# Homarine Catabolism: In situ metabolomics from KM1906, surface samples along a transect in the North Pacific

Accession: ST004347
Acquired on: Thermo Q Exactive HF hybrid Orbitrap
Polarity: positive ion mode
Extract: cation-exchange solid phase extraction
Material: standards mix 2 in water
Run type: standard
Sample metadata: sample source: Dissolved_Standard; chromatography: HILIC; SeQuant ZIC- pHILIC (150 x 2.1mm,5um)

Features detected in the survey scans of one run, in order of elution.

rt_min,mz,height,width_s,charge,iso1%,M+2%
8.38,372.039,4.3e4,14,-,-,-
8.38,229.072,3.9e4,43,-,-,-
8.38,466.172,3.7e4,16,-,-,-
8.38,97.029,3.5e4,22,-,-,-
8.38,145.985,2.8e4,5,-,-,-
8.38,95.086,2.8e4,47,-,-,-
8.39,260.053,8.5e4,17,-,-,-
8.39,350.043,2.9e4,4,-,-,-
8.39,289.060,2.5e4,15,-,-,-
8.41,215.065,1.4e5,20,-,-,-
8.41,153.041,6.8e4,18,-,-,-
8.41,213.109,6.3e4,15,-,-,-
8.41,164.067,5.0e4,43,-,-,-
8.41,118.123,4.3e4,12,-,-,-
8.41,230.085,4.0e4,7,-,-,-
8.41,142.123,3.9e4,22,-,-,-
8.41,77.039,3.7e4,16,-,-,-
8.41,186.185,3.3e4,10,-,-,-
8.42,88.022,2.9e4,11,-,-,-
8.44,141.054,1.1e5,5,-,-,-
8.44,218.003,4.5e4,14,-,-,-
8.44,344.076,4.3e4,12,-,-,-
8.45,196.021,1.1e5,18,-,-,-
8.45,199.180,6.7e4,117,-,-,-
8.45,139.477,3.6e4,4,-,-,-
8.47,158.165,3.8e4,13,-,-,-
8.47,60.058,3.3e4,17,-,-,-
8.47,180.044,3.2e4,7,-,-,-
8.48,195.088,4.9e4,108,-,-,-
8.50,225.146,6.9e4,16,-,-,-
8.50,110.035,6.6e4,16,-,-,-
8.50,400.888,6.2e4,26,-,-,-
8.51,434.089,7.3e4,18,-,-,-
8.53,255.120,1.2e5,22,-,-,-
8.53,102.128,8.4e4,55,-,-,-
8.53,347.985,7.0e4,16,-,-,-
8.53,136.022,6.6e4,40,-,-,-
8.53,123.972,4.1e4,13,-,-,-
8.54,124.898,1.4e5,15,-,-,-
8.54,175.036,6.1e4,15,-,-,-
8.54,156.991,5.3e4,23,-,-,-
8.56,217.089,9.5e4,6,-,-,-
8.56,227.240,9.4e4,18,-,-,-
8.56,345.987,7.3e4,17,-,-,-
8.56,265.177,6.3e4,6,-,-,-
8.57,145.086,9.5e4,16,-,-,-
8.57,244.191,8.1e4,6,-,-,-
8.57,208.108,6.6e4,21,-,-,-
8.57,217.028,4.8e4,8,-,-,-
8.57,251.991,4.1e4,5,-,-,-
8.57,94.053,3.9e4,9,-,-,-
8.58,389.031,1.4e5,16,-,-,-
8.58,215.088,6.5e4,6,-,-,-
8.60,91.055,6.9e4,8,-,-,-
8.60,163.104,6.6e4,14,-,-,-
8.60,93.022,6.2e4,30,-,-,-
8.60,235.081,5.9e4,10,-,-,-
8.60,413.051,5.4e4,26,-,-,-
8.61,139.477,7.0e4,11,-,-,-
8.61,138.626,6.9e4,20,-,-,-
8.61,144.927,6.0e4,13,-,-,-
8.61,62.019,5.4e4,13,-,-,-
8.61,217.107,4.9e4,22,-,-,-
8.63,141.057,9.7e4,16,-,-,-
8.63,184.181,5.7e4,17,-,-,-
8.63,396.916,5.6e4,21,-,-,-
8.63,274.274,5.6e4,16,-,-,-
8.63,313.996,4.6e4,9,-,-,-
8.64,88.048,1.1e5,18,-,-,-
8.64,134.064,9.1e4,22,-,-,-
8.64,124.031,8.2e4,19,-,-,-
8.64,166.050,5.0e4,12,-,-,-
8.66,272.970,1.5e5,20,-,-,-
8.66,192.061,1.2e5,15,-,-,-
8.66,218.150,1.2e5,14,-,-,-
8.66,294.952,8.4e4,20,-,-,-
8.66,278.903,6.2e4,25,-,-,-
8.66,122.038,5.5e4,7,-,-,-
8.67,159.572,8.8e4,15,-,-,-
8.67,227.236,7.9e4,20,-,-,-
8.67,160.624,7.9e4,15,-,-,-
8.67,207.018,6.4e4,18,-,-,-
8.67,210.058,6.1e4,50,-,-,-
8.67,137.046,5.8e4,25,-,-,-
8.67,193.002,4.2e4,6,-,-,-
8.69,180.044,5.8e4,9,-,-,-
8.69,226.180,5.4e4,45,-,-,-
8.70,223.977,5.7e4,57,-,-,-
8.70,395.089,5.2e4,13,-,-,-
8.70,475.110,5.0e4,14,-,-,-
8.70,94.048,3.6e4,4,-,-,-
8.72,163.075,5.3e4,14,-,-,-
8.73,405.092,6.0e4,16,-,-,-
8.73,124.016,3.2e4,6,-,-,-
8.75,113.060,9.1e4,21,-,-,-
8.75,322.113,6.9e4,13,-,-,-
8.75,345.014,5.7e4,10,-,-,-
8.76,223.994,9.0e4,20,-,-,-
8.76,86.097,7.8e4,15,-,-,-
8.76,191.111,6.5e4,43,-,-,-
